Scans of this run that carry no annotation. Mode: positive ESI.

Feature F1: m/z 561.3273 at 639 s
strong (>30%): 559.5198 559.3825 561.3250 559.4616
medium (5-30%): 515.3193 184.8918 536.3809 329.2386 397.1532 390.1998

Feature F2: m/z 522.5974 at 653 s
strong (>30%): 522.5975
medium (5-30%): 190.9027 135.1242 254.2816 226.9534 293.9907 285.1253 299.3558 318.2303 284.2633

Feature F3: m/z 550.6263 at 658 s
strong (>30%): 550.6235
medium (5-30%): 223.8775 221.1555 267.7398 361.0149 469.4997 105.0709 118.9732 263.2151 385.1275

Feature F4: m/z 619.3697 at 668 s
strong (>30%): 619.3725
medium (5-30%): 254.2787 162.9988 242.8467 536.4643 524.6742 617.4586 307.1933 313.2819 96.9232

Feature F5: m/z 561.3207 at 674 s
strong (>30%): 561.3223 559.5116 559.3806
medium (5-30%): 559.4695 299.3007 243.0974 396.2702 558.9791 309.3499 313.1197

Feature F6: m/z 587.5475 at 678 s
strong (>30%): 587.5495
medium (5-30%): 398.3466 108.8494 193.1755 189.0535 544.5561 216.9660 418.1704 585.4717 147.0042

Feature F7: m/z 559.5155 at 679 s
strong (>30%): 559.5146 557.4917
medium (5-30%): 108.0482 208.8936 194.0936 196.1010 443.2708 266.9855 275.1442 333.1417

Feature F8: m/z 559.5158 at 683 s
strong (>30%): 559.5159
medium (5-30%): 220.9603 183.0586 507.3257 395.1984 359.2154 556.7816 389.1794 357.1312 557.3023

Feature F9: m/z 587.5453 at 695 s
strong (>30%): 587.5450
medium (5-30%): 570.0435 585.4109 275.9357 257.1418 343.7902 181.0092 360.1760 408.2093 585.4813

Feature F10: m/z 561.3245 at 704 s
strong (>30%): 561.3244 559.5191 559.4318 559.3790
medium (5-30%): 513.4875 515.3108 425.1953 253.0406 172.9943 165.1144

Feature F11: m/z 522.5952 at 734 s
strong (>30%): 522.5961
medium (5-30%): 385.1794 216.9220 215.0378 80.9476 106.9498 185.0219 271.1267 404.2798 311.0514

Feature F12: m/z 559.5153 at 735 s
strong (>30%): 559.5137
medium (5-30%): 557.4452 216.9144 557.4966 175.0132 515.3203 197.0915 211.0079 229.0134 311.2827

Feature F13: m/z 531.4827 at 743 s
strong (>30%): 531.4825
medium (5-30%): 184.8899 529.4122 298.9698 489.2917 130.1561 194.1098 470.3214 67.0796 158.9603

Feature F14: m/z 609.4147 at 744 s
strong (>30%): 609.4135 282.3119
medium (5-30%): 229.1367 157.1239 482.5229 158.9682 607.5861 295.9261 538.5787 227.0232

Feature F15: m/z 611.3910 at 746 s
strong (>30%): 609.4133 608.6671 282.3175
medium (5-30%): 283.3218 175.9642 149.0650 545.4523 609.6721 174.8322 283.2625

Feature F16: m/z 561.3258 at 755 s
strong (>30%): 559.5160 559.3771 561.3271
medium (5-30%): 457.2802 515.3113 302.0545 314.1580 206.8902 247.1149 323.0887

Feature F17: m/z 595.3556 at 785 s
strong (>30%): 537.3932
medium (5-30%): 538.3911 538.4434 539.4068 322.9855 537.4910 80.9494 533.5258 106.9662 463.2666

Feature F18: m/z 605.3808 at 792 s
strong (>30%): 537.3939 538.3951
medium (5-30%): 539.3922 603.4130 540.3973 200.9443 321.2834 336.0324 272.0371 123.1152

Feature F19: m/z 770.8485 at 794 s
strong (>30%): 226.9510 430.9123 158.9626 362.9265 227.9643
medium (5-30%): 184.0696 216.9157 242.9234 498.8979 597.2419

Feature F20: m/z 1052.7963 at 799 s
strong (>30%): 537.3946 538.3974
medium (5-30%): 539.4003 540.3954 390.0107 136.0452 478.1964 232.9011 536.0303 147.0064

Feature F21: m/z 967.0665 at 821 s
strong (>30%): 922.0070 923.0155
medium (5-30%): 922.0941 105.0667 831.3085 306.8862 794.1527 847.1213 250.0484 924.5658

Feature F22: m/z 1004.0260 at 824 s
strong (>30%): 943.9927
medium (5-30%): 944.9950 883.1592 844.6006 519.7400 425.8304 308.1934 944.0894 109.1045 167.9565

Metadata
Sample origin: Mus musculus
MS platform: maXis
This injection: health: healthy; method: extraction ethanol-water (9:1); C18 positive ESI; extract: ethanol-water (9:1); sex: female; genotype: germ free
Dataset: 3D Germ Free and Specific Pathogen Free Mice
